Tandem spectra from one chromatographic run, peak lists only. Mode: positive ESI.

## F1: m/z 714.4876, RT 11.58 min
(712.4614,999)
(282.2806,565)
(461.2205,542)
(317.2074,500)
(646.4980,429)
(694.6534,420)
(712.4991,406)
(435.1500,397)
(212.1584,392)
(628.3054,383)
(661.3966,373)
(191.1581,369)
(317.2521,364)
(628.3522,359)

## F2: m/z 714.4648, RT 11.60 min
(398.3856,999)
(711.5651,920)
(318.3035,787)
(648.5688,778)
(264.2406,752)
(712.4255,742)
(317.2104,734)
(203.1756,716)
(253.1684,716)
(287.1525,716)
(282.2796,707)
(627.3802,707)
(263.2314,672)
(317.1790,672)

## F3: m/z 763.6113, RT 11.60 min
(763.6060,999)
(201.1635,126)
(761.5823,118)
(358.1081,106)
(760.6175,102)
(321.2376,94)
(722.6315,89)
(350.1665,88)
(727.4619,85)
(500.3686,81)
(725.4545,80)
(735.8254,79)
(759.6323,77)
(337.3147,69)

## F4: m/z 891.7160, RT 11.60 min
(722.6279,999)
(891.7175,941)
(723.6527,341)
(462.3878,210)
(723.6029,197)
(191.0215,169)
(319.2350,155)
(722.5374,150)
(724.6690,137)
(798.5457,130)
(574.4557,117)
(448.3196,110)
(888.7014,110)
(489.2399,101)

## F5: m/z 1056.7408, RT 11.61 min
(1054.8099,999)
(722.6339,699)
(1054.6841,699)
(393.1073,606)
(450.2081,595)
(175.0317,531)
(491.1610,502)
(291.2548,479)
(593.9109,479)
(997.9142,479)
(918.7418,474)
(561.4847,462)
(919.7446,462)
(1012.7015,462)

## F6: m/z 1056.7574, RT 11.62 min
(1056.7588,999)
(1054.7520,240)
(434.1716,236)
(1054.8002,224)
(341.1882,215)
(361.0269,204)
(917.7537,204)
(355.0972,193)
(259.1551,188)
(597.4532,175)
(722.6313,164)
(917.7014,164)
(723.6024,160)
(158.9716,159)

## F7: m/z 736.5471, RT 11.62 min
(734.6481,999)
(691.4821,825)
(691.4446,373)
(692.5059,340)
(693.5075,256)
(565.3662,243)
(579.3727,209)
(453.2052,207)
(734.5413,202)
(520.4611,187)
(715.4539,172)
(301.1940,168)
(581.3603,162)
(579.3443,159)

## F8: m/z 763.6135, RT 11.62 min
(763.6110,999)
(500.3739,219)
(195.0175,216)
(760.6864,176)
(761.6177,168)
(198.9860,166)
(436.3457,158)
(175.0084,153)
(729.5550,150)
(165.0592,148)
(678.6508,135)
(528.4175,132)
(271.1943,120)
(237.1635,115)

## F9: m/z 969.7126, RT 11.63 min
(902.7484,999)
(901.7234,711)
(903.7351,433)
(902.7014,403)
(904.6830,338)
(965.7680,274)
(621.5106,264)
(622.5066,240)
(901.8452,210)
(967.7347,191)
(158.9541,185)
(879.5728,183)
(965.1097,179)
(206.9603,177)

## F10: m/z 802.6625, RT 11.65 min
(734.6644,999)
(735.6804,406)
(732.6551,125)
(731.6525,95)
(800.6671,84)
(736.7095,81)
(359.2550,79)
(525.0536,76)
(255.1453,75)
(416.2170,73)
(693.5875,71)
(373.1331,70)
(729.1816,65)
(217.1670,64)

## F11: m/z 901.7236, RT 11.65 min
(901.7301,999)
(621.4986,300)
(131.0971,247)
(599.5291,201)
(303.2547,177)
(402.2814,171)
(573.1281,169)
(242.0804,161)
(180.0693,160)
(836.5306,152)
(842.7209,152)
(734.6710,150)
(764.5945,150)
(307.2066,148)

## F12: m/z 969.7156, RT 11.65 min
(901.7458,999)
(902.7467,941)
(903.7850,341)
(219.1343,240)
(722.6340,229)
(901.9115,227)
(98.1069,223)
(101.0671,223)
(615.4252,223)
(136.9989,200)
(599.5333,200)
(599.4858,194)
(902.8234,190)
(173.0529,184)

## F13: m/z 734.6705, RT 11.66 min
(734.6696,999)
(691.4918,546)
(453.2417,202)
(692.4768,195)
(565.3481,144)
(439.2200,120)
(732.5294,102)
(464.2992,100)
(731.6223,88)
(451.2119,84)
(466.0915,84)
(195.1020,83)
(213.1460,81)
(470.0999,79)

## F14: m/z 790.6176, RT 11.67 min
(722.6377,999)
(723.6384,365)
(724.6408,83)
(101.0716,72)
(420.2821,62)
(321.3890,37)
(575.5148,33)
(587.5436,29)
(229.1805,29)
(723.8189,28)
(491.0489,27)
(788.6833,26)
(436.4028,25)
(577.5344,25)

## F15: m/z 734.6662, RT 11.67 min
(734.6730,999)
(691.4999,351)
(453.2347,246)
(439.1925,242)
(579.3583,240)
(468.0463,175)
(133.1043,168)
(236.1562,160)
(239.0551,153)
(438.2451,145)
(167.0727,142)
(195.1004,142)
(565.4760,136)
(209.0986,128)

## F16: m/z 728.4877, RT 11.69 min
(728.4904,999)
(725.5201,179)
(685.4466,165)
(724.6300,141)
(664.6619,126)
(726.4673,121)
(132.0771,118)
(253.0775,113)
(176.9928,112)
(246.1440,99)
(184.0721,98)
(115.9494,96)
(247.0101,94)
(319.2283,92)

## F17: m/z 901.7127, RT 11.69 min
(621.4751,999)
(735.6866,698)
(645.4581,581)
(622.4818,567)
(599.5013,526)
(899.7641,486)
(158.9844,455)
(341.1963,445)
(624.2909,432)
(207.1479,400)
(283.8697,392)
(897.6592,369)
(479.4133,360)
(637.4653,360)

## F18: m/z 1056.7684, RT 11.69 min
(917.7706,999)
(918.7479,437)
(217.1097,404)
(1054.7260,398)
(135.1151,381)
(107.0062,351)
(1054.8196,345)
(923.6670,336)
(169.0461,312)
(1054.7764,309)
(158.9700,294)
(722.5624,294)
(237.1489,291)
(175.0416,288)

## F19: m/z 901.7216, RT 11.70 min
(901.7186,999)
(734.6383,181)
(899.8938,177)
(95.1080,162)
(413.0839,142)
(622.4794,139)
(757.5652,132)
(899.6830,131)
(135.1128,129)
(308.2562,128)
(722.5752,126)
(722.6508,124)
(282.9611,122)
(899.2763,118)

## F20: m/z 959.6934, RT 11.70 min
(959.6938,999)
(891.6959,750)
(891.7492,715)
(339.0861,606)
(956.8046,459)
(126.1027,412)
(957.7924,400)
(632.3404,393)
(722.6465,393)
(621.1459,385)
(899.6906,377)
(957.7328,373)
(378.2633,361)
(415.2783,358)

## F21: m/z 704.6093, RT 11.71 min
(239.0966,999)
(283.2810,935)
(356.0822,914)
(701.6158,914)
(313.1685,893)
(360.0495,829)
(485.3717,829)
(181.1606,744)
(305.2120,733)
(633.5559,691)
(649.6134,691)
(661.3526,691)
(163.0860,627)
(635.4437,616)

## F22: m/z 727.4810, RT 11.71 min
(723.6473,999)
(725.5961,876)
(725.1223,860)
(685.4161,798)
(685.5170,608)
(725.4619,608)
(245.0873,505)
(725.8641,505)
(681.5240,453)
(159.1190,443)
(111.1057,422)
(154.0572,392)
(217.1046,392)
(353.3385,392)

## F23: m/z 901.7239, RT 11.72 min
(901.7220,999)
(599.5361,157)
(621.4897,155)
(97.0710,152)
(727.5596,147)
(622.5113,146)
(140.1065,132)
(899.6942,132)
(115.9654,120)
(212.0923,120)
(287.1527,114)
(824.1581,108)
(391.0124,103)
(897.7228,103)

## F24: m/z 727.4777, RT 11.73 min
(727.4777,999)
(725.4608,81)
(725.1620,78)
(723.6308,71)
(216.9711,44)
(724.6447,43)
(426.2647,39)
(686.4304,39)
(684.6646,28)
(111.0792,27)
(646.6063,27)
(681.1225,27)
(725.6290,26)
(581.9565,25)

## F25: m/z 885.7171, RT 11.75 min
(607.2459,999)
(881.7062,365)
(756.6297,326)
(608.2761,314)
(613.4982,282)
(609.2620,280)
(756.5852,276)
(883.7068,270)
(143.0900,233)
(436.2783,209)
(748.6098,199)
(444.3310,186)
(346.2073,182)
(608.2116,180)

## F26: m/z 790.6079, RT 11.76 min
(722.6354,999)
(723.6166,323)
(723.6667,308)
(198.9788,188)
(724.6600,183)
(163.1261,176)
(101.0629,173)
(420.2838,161)
(725.6470,145)
(620.4047,126)
(651.7342,125)
(788.5111,125)
(339.1815,124)
(397.1953,124)

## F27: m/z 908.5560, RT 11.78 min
(629.2244,999)
(553.1998,650)
(554.2274,467)
(630.2322,437)
(555.2264,196)
(493.3159,178)
(630.1702,176)
(217.1026,123)
(598.2253,123)
(781.5524,123)
(892.6818,123)
(781.5978,120)
(226.9536,118)
(331.1999,118)

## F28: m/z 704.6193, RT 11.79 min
(704.6200,999)
(453.2197,137)
(411.9773,75)
(271.0401,67)
(191.1769,65)
(454.0610,60)
(176.0348,56)
(415.8077,56)
(633.0336,55)
(408.3762,55)
(169.1619,52)
(189.1575,52)
(280.2670,52)
(454.2094,51)

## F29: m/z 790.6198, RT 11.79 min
(722.6312,999)
(723.6246,570)
(763.8552,181)
(184.0742,179)
(728.4828,178)
(724.6266,166)
(727.4685,160)
(166.9546,153)
(787.0318,145)
(788.8742,139)
(721.4692,137)
(724.6747,137)
(420.2707,135)
(381.2196,134)

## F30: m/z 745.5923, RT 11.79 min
(194.9987,999)
(698.5782,553)
(705.4875,512)
(743.4623,492)
(678.6130,477)
(463.2465,461)
(379.2889,446)
(340.1907,430)
(601.4916,420)
(197.0146,343)
(282.2726,338)
(611.4966,323)
(743.5660,323)
(467.1869,313)

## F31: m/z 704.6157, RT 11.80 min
(453.2345,999)
(109.0895,874)
(639.9077,874)
(166.9321,864)
(659.5194,835)
(173.1276,787)
(338.2440,778)
(205.0382,749)
(681.5092,730)
(301.3034,720)
(333.2773,672)
(579.2754,663)
(320.2426,643)
(566.2726,634)

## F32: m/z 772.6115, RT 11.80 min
(704.6124,999)
(705.6259,310)
(729.4991,226)
(194.9969,212)
(728.4880,173)
(727.4807,114)
(706.6077,67)
(707.5784,59)
(726.5778,56)
(587.3327,56)
(769.5143,52)
(727.6042,49)
(578.5981,48)
(692.9019,48)

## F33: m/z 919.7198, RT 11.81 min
(917.7050,999)
(919.7142,503)
(917.6362,447)
(851.6182,338)
(915.7401,309)
(319.2371,300)
(915.7031,295)
(916.6793,288)
(637.4955,277)
(917.7968,251)
(915.6586,220)
(853.6345,193)
(852.6198,189)
(321.2588,178)

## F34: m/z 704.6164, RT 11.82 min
(704.6136,999)
(327.0695,58)
(166.1285,34)
(498.2500,32)
(158.9573,28)
(701.6064,26)
(115.9604,24)
(318.2901,23)
(519.2682,23)
(607.4631,23)
(453.2498,23)
(632.5109,23)
(448.3425,22)
(700.6807,22)

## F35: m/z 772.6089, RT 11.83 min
(704.6393,999)
(705.6507,427)
(706.6498,122)
(705.5364,83)
(729.4920,75)
(727.4976,72)
(726.5908,68)
(770.5373,57)
(728.5050,56)
(728.5632,43)
(195.0002,42)
(705.3981,39)
(181.1013,37)
(727.5518,35)

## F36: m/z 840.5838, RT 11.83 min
(704.6127,999)
(705.6115,514)
(705.6890,165)
(838.3090,93)
(706.6317,92)
(704.7170,87)
(101.0741,84)
(705.5069,77)
(363.3054,72)
(205.0083,67)
(137.1095,66)
(321.0021,64)
(107.0749,63)
(392.0009,60)

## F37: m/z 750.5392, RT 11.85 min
(705.4991,999)
(579.3544,831)
(706.5042,435)
(453.2041,357)
(713.4714,316)
(580.3394,302)
(748.5880,191)
(451.3565,148)
(681.0159,137)
(327.0799,130)
(393.3413,128)
(705.5851,127)
(714.4630,125)
(221.1359,124)

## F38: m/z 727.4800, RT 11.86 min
(727.4822,999)
(664.6000,40)
(664.6395,24)
(725.4540,23)
(725.4063,21)
(725.1335,21)
(685.4371,20)
(725.4926,19)
(384.3992,19)
(102.0710,17)
(644.4720,16)
(246.2213,14)
(723.6080,14)
(259.2273,13)

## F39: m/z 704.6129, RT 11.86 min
(704.6138,999)
(579.3465,24)
(338.2561,18)
(100.0157,15)
(701.4358,14)
(327.0060,12)
(680.7857,12)
(702.6010,12)
(365.1840,12)
(580.3731,11)
(156.0274,11)
(165.0443,10)
(348.2659,9)
(402.7468,9)

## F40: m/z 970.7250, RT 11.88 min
(901.7285,999)
(902.7333,936)
(903.7494,723)
(900.7266,652)
(966.7455,477)
(352.1580,350)
(933.0911,341)
(901.6536,337)
(217.1515,334)
(836.6688,334)
(621.4620,325)
(902.8167,318)
(367.2142,312)
(967.8122,296)

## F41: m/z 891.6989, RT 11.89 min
(891.6957,999)
(317.2129,315)
(611.4342,300)
(824.6213,238)
(317.1894,235)
(209.1040,226)
(802.0814,209)
(823.6852,207)
(595.4633,180)
(843.6499,175)
(188.1185,174)
(612.4688,174)
(889.6451,165)
(889.7384,158)

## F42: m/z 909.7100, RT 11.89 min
(909.6977,999)
(158.9588,490)
(821.6110,477)
(704.6124,276)
(629.2191,237)
(599.5030,230)
(401.2919,226)
(116.0637,224)
(248.1046,219)
(711.4770,217)
(314.2600,215)
(725.5131,215)
(226.9506,210)
(780.6180,205)

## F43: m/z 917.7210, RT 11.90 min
(917.7206,999)
(915.7043,506)
(639.4966,335)
(851.6721,322)
(914.6879,296)
(852.6616,295)
(851.6331,280)
(317.2047,264)
(217.1112,237)
(181.0456,151)
(772.5958,143)
(853.6413,139)
(137.0589,133)
(315.2527,126)

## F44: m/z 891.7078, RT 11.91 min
(891.7051,999)
(823.6398,282)
(612.4807,164)
(677.3185,133)
(317.2332,128)
(319.2188,127)
(889.7091,121)
(611.4753,120)
(824.6390,112)
(191.1258,109)
(333.2394,108)
(461.2554,105)
(635.4626,95)
(270.1583,86)

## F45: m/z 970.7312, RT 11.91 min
(901.7250,999)
(970.7342,693)
(899.6989,394)
(900.7009,361)
(902.7335,334)
(904.7581,215)
(903.7407,197)
(622.5126,193)
(899.6248,193)
(968.7407,168)
(899.7639,154)
(264.2807,141)
(311.2047,132)
(545.5615,129)

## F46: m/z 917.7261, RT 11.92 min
(917.7192,999)
(915.6984,593)
(317.2141,426)
(851.6483,355)
(319.2099,219)
(637.4880,195)
(636.4821,188)
(913.7125,181)
(914.6620,166)
(95.0793,148)
(635.4706,148)
(741.6006,137)
(195.0180,127)
(215.0977,122)

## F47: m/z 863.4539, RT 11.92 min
(727.4808,999)
(728.4641,491)
(728.5551,219)
(861.4339,194)
(861.4751,161)
(729.4528,155)
(291.1963,142)
(468.3603,142)
(163.1108,127)
(705.5900,124)
(796.6016,117)
(124.0411,112)
(861.2347,112)
(859.5885,111)

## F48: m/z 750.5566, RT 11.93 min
(705.5059,999)
(706.4899,755)
(579.3508,647)
(453.2133,277)
(580.3588,247)
(707.4874,216)
(327.0934,101)
(593.3617,99)
(327.0758,95)
(433.1831,92)
(748.5590,85)
(748.4816,80)
(326.9234,75)
(747.6460,71)

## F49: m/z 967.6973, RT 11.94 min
(899.7172,999)
(900.7292,396)
(901.7105,354)
(619.4681,215)
(597.4794,203)
(965.7620,192)
(204.9872,131)
(728.5128,129)
(896.6840,120)
(287.1293,113)
(391.1451,108)
(705.5809,106)
(261.1070,105)
(615.4705,104)

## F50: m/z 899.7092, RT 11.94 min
(899.7109,999)
(621.4655,154)
(728.4967,145)
(207.1377,119)
(182.0754,114)
(897.6816,105)
(597.4612,102)
(619.4485,94)
(123.1093,91)
(108.8997,86)
(246.1270,81)
(223.1544,74)
(292.2973,74)
(393.2068,72)

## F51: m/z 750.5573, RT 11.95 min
(579.3605,999)
(705.4951,931)
(706.5094,689)
(453.2010,481)
(580.3495,295)
(327.0770,285)
(580.3951,250)
(706.4527,212)
(707.5337,126)
(726.1355,116)
(311.2553,115)
(201.0113,103)
(125.1340,99)
(251.0491,97)

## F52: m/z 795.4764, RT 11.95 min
(727.5037,999)
(728.4951,526)
(729.5032,227)
(341.0877,169)
(515.3741,96)
(792.7315,91)
(337.1299,89)
(727.3766,89)
(791.2919,89)
(257.0051,87)
(776.7166,83)
(198.9563,82)
(469.2807,82)
(793.6826,79)

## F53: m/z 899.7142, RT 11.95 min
(727.4798,999)
(619.4397,921)
(164.9869,913)
(598.7102,796)
(487.3739,718)
(604.4575,710)
(896.7277,710)
(895.6673,655)
(620.4764,640)
(621.5151,640)
(896.6957,616)
(545.4431,609)
(882.7098,577)
(194.1034,570)

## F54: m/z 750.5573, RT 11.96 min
(705.5098,999)
(579.3793,901)
(706.5323,697)
(453.2267,430)
(580.3845,285)
(581.3979,160)
(454.2562,158)
(707.5074,135)
(327.0887,127)
(611.4926,101)
(127.1558,99)
(468.2552,95)
(357.3097,92)
(709.4808,80)

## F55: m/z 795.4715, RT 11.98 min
(727.4739,999)
(727.4984,859)
(728.5048,475)
(705.5324,84)
(727.6298,77)
(619.4579,73)
(451.2983,73)
(729.4929,73)
(729.4316,70)
(729.5685,68)
(383.2341,66)
(728.5850,66)
(601.5239,63)
(793.5060,63)

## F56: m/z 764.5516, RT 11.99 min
(727.4884,999)
(727.5751,584)
(705.5495,474)
(705.5927,408)
(727.6173,345)
(727.3699,258)
(705.4425,169)
(579.2921,156)
(481.3921,152)
(706.5596,143)
(705.4025,133)
(762.7020,129)
(705.3606,127)
(453.1991,124)

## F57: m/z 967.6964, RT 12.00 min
(899.7228,999)
(900.7313,630)
(901.7454,260)
(899.5692,144)
(621.4795,114)
(597.4944,113)
(261.1398,92)
(619.4772,77)
(901.6340,69)
(599.4138,63)
(262.1286,62)
(317.1986,61)
(622.4639,60)
(623.6270,59)

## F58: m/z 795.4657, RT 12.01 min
(727.4881,999)
(728.4848,500)
(729.5021,237)
(705.4946,70)
(793.5094,62)
(163.1508,57)
(198.9726,57)
(330.2863,55)
(726.8970,43)
(680.5421,42)
(729.5581,42)
(509.4309,41)
(792.6354,41)
(662.9986,41)

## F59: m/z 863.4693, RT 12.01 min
(727.5141,999)
(727.4780,996)
(728.5125,542)
(727.3699,335)
(728.4379,277)
(861.4749,252)
(729.5046,223)
(727.3238,192)
(861.5497,156)
(258.0148,152)
(153.1527,144)
(475.1960,142)
(203.1866,141)
(701.8309,138)

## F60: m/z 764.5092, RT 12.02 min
(727.4694,999)
(705.4774,373)
(706.5056,233)
(706.4587,172)
(762.5952,169)
(764.5138,163)
(453.2299,136)
(579.3333,129)
(580.3534,120)
(453.1861,114)
(454.2481,109)
(579.3926,108)
(728.4990,104)
(500.4296,93)

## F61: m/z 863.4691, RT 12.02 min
(727.4640,999)
(728.4782,741)
(728.5046,684)
(452.3835,128)
(727.3359,124)
(371.9532,114)
(861.4981,108)
(861.7052,108)
(729.4952,105)
(729.4459,100)
(860.6580,99)
(247.9207,91)
(798.6188,89)
(405.2212,85)

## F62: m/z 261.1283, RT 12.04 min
(193.1373,999)

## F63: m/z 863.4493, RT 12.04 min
(728.4771,999)
(727.4923,990)
(727.5515,850)
(727.3815,345)
(728.5304,330)
(861.4644,289)
(793.4774,254)
(861.5825,225)
(729.5638,196)
(727.6274,191)
(284.0655,164)
(728.6415,162)
(597.4546,156)
(431.4622,149)

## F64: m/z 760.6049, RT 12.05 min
(692.6234,999)
(705.5063,367)
(184.0856,270)
(694.6648,264)
(693.6004,257)
(706.5237,219)
(579.3480,191)
(453.2345,172)
(145.1038,167)
(217.0957,150)
(719.0505,149)
(758.0363,138)
(580.3943,135)
(498.0248,125)

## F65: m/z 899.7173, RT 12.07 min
(899.7216,999)
(619.4636,95)
(597.4976,94)
(621.4980,80)
(121.0981,67)
(897.7838,57)
(600.5331,57)
(335.2843,43)
(728.5024,42)
(301.2188,38)
(620.3783,37)
(599.5079,37)
(313.0947,36)
(161.1396,30)

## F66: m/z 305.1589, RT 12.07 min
(305.1556,999)
(303.1759,79)
(303.2320,70)
(213.2441,53)

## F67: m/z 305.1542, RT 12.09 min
(305.1552,999)
(249.1007,67)
(264.1511,63)
(148.0813,59)
(221.1596,58)
(222.9424,29)

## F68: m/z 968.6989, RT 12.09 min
(899.6957,999)
(900.7086,759)
(901.7118,394)
(261.1219,387)
(902.7216,100)
(619.4598,84)
(261.0872,73)
(262.1178,69)
(620.4590,62)
(226.9418,61)
(727.4708,60)
(619.4182,57)
(599.4886,52)
(620.4946,47)

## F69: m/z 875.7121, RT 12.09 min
(173.0761,999)
(727.4972,293)
(123.1149,242)
(174.0945,232)
(728.4895,179)
(743.4456,172)
(175.1115,170)
(603.3134,164)
(501.4216,160)
(245.0968,159)
(703.4998,159)
(375.0113,155)
(873.5893,151)
(241.1812,132)

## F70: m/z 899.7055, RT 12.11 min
(899.6985,999)
(619.4667,190)
(897.7377,127)
(896.7189,100)
(621.4892,94)
(597.4868,83)
(599.5398,81)
(485.3515,78)
(598.5014,74)
(622.4728,54)
(192.1281,51)
(729.5178,50)
(175.1449,49)
(895.6539,47)

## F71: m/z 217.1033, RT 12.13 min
(217.1065,999)
(160.0881,128)
(119.0580,80)
(161.0952,80)
(199.1501,61)
(121.0860,57)
(188.1161,51)
(201.0393,48)

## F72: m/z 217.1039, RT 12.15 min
(217.1017,999)
(158.0995,181)
(161.0782,139)
(135.0857,136)
(137.0611,136)
(159.0768,133)
(158.0813,115)
(148.1164,96)
(215.1335,82)
(158.1531,79)
(148.0863,55)

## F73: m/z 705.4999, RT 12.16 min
(579.3621,999)
(453.2141,771)
(705.5034,668)
(580.3572,437)
(453.2559,400)
(366.9836,306)
(327.0768,271)
(454.2057,256)
(579.2939,246)
(327.0395,168)
(241.2124,157)
(395.3163,153)
(589.5672,148)
(702.5914,140)

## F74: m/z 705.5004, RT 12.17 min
(579.3489,999)
(705.4931,793)
(453.2236,555)
(454.2229,215)
(327.0850,200)
(580.3776,189)
(259.1585,152)
(609.3330,148)
(454.2552,141)
(280.2444,139)
(331.1554,128)
(565.3350,128)
(327.3152,125)
(191.1309,118)

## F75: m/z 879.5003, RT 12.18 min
(286.9920,999)
(879.4978,923)
(173.0783,188)
(287.9997,106)
(283.0174,104)
(573.4919,86)
(575.5070,77)
(268.9859,67)
(877.4885,59)
(461.2152,52)
(192.0789,51)
(313.2695,51)
(288.9928,49)
(287.0438,48)

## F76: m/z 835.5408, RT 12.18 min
(575.4940,999)
(283.0121,747)
(576.5070,590)
(577.5025,309)
(109.1009,134)
(573.4836,132)
(613.4649,130)
(551.4974,106)
(263.2347,98)
(163.0960,97)
(285.0214,97)
(835.5498,92)
(239.2264,91)
(581.1806,88)

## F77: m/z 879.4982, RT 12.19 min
(286.9943,999)
(287.9946,102)
(283.0275,80)
(305.0077,76)
(173.0814,59)
(877.4498,55)
(461.2236,41)
(595.4642,36)
(179.1188,35)
(575.4880,33)
(437.2184,32)
(877.6741,30)
(877.7286,29)
(577.4935,28)

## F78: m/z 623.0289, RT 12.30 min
(623.0311,999)
(540.0067,790)
(477.9911,329)
(289.9376,216)
(558.0318,176)
(391.9762,154)
(557.9956,131)
(456.0063,124)
(329.9639,117)
(248.9834,116)
(290.9207,111)
(541.0034,105)
(393.9597,104)
(475.9970,104)

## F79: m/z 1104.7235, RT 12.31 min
(682.6545,999)
(683.6404,671)
(684.6579,181)
(650.6547,171)
(300.2838,168)
(533.2990,168)
(646.6188,157)
(665.6249,145)
(811.9441,145)
(407.6783,144)
(218.9241,142)
(226.9600,142)
(1101.0842,142)
(301.2722,141)

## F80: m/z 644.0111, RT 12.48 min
(644.0166,999)
(526.6949,222)
(321.8405,182)
(310.9402,173)
(545.8605,155)
(251.8578,146)
(336.8656,140)
(395.8160,138)
(170.9205,135)
(318.7896,130)
(127.0378,128)
(393.2992,126)
(576.8989,126)
(202.9056,121)

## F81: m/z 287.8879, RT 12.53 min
(172.8628,999)
(226.8928,632)
(200.8654,596)
(190.8697,511)
(208.8871,336)
(174.9011,307)
(172.8355,207)
(228.8706,190)
(192.9123,183)
(248.8664,158)
(219.8822,150)
(188.8734,146)
(220.8795,126)
(266.8754,125)

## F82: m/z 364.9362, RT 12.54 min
(246.8626,999)
(172.8649,642)
(217.8878,478)
(200.8689,442)
(215.9007,405)
(190.8700,316)
(282.8722,290)
(304.3372,282)
(134.9860,268)
(244.8621,253)
(102.0928,247)
(264.8713,225)
(212.8925,221)
(278.8015,199)

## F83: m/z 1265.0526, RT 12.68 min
(644.0115,999)
(645.0052,161)
(622.0311,116)
(1114.0323,43)
(1075.6984,41)
(160.9648,39)
(861.5437,36)
(262.9286,35)
(653.7028,35)
(1046.3391,35)
(1183.9928,31)
(737.9675,30)
(924.0219,28)
(817.1371,27)

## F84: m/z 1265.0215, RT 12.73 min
(644.0182,999)
(645.0306,270)
(644.9741,127)
(1013.4458,107)
(622.0063,69)
(729.9359,69)
(248.9848,67)
(604.2407,66)
(646.0250,66)
(1000.5256,59)
(735.8784,58)
(592.2046,54)
(643.8942,53)
(732.0553,51)

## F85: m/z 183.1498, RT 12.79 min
(113.9605,999)
(97.9664,765)
(116.9720,539)
(100.9289,453)
(118.9403,405)
(132.9560,261)
(141.9627,238)
(98.9593,226)
(134.9832,183)
(126.9622,146)
(154.9542,127)
(136.9454,103)
(114.9626,95)
(95.9797,55)

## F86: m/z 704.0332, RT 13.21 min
(644.0106,999)
(645.0305,390)
(644.1297,279)
(368.9850,199)
(365.9401,185)
(645.1241,156)
(636.6642,142)
(597.7825,135)
(552.7870,133)
(571.0735,105)
(699.0829,88)
(575.7430,80)
(456.8804,78)
(646.0298,72)

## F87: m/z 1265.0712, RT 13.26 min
(644.0245,999)
(643.9127,207)
(645.0247,203)
(643.8565,200)
(412.0214,124)
(622.1322,124)
(277.1741,123)
(1263.4215,120)
(1003.4819,101)
(646.0416,98)
(890.7346,98)
(510.3007,85)
(706.0273,83)
(644.9700,82)

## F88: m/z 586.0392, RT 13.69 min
(558.0109,999)
(413.9773,249)
(475.9992,227)
(335.8664,214)
(393.9697,213)
(445.0846,206)
(287.0659,197)
(171.0410,185)
(433.9150,185)
(168.0045,174)
(494.0046,172)
(340.0818,169)
(250.9381,159)
(299.8870,156)

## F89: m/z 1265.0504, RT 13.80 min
(644.0135,999)
(645.0272,249)
(622.0330,116)
(644.0927,99)
(767.1996,97)
(873.8493,94)
(623.7242,86)
(414.8197,84)
(251.1265,68)
(648.0086,66)
(514.8514,65)
(643.9135,56)
(552.1284,55)
(226.1090,53)

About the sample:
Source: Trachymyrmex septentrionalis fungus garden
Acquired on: maXis
Study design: Fungus garden extracts from Trachymyrmex septentrionalis ant colonies were profiled by LC-MS/MS to test an ion identity networking workflow. The design is observational across colonies, with methanol blanks and a standard mix.
Sample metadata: extract: dichloromethane-methanol 2:1; latitude and longitude as deposited: 33.08 N, 81.77 W; material: fungus garden; method: reverse phase C18, ESI positive, maXis Q-TOF
Study: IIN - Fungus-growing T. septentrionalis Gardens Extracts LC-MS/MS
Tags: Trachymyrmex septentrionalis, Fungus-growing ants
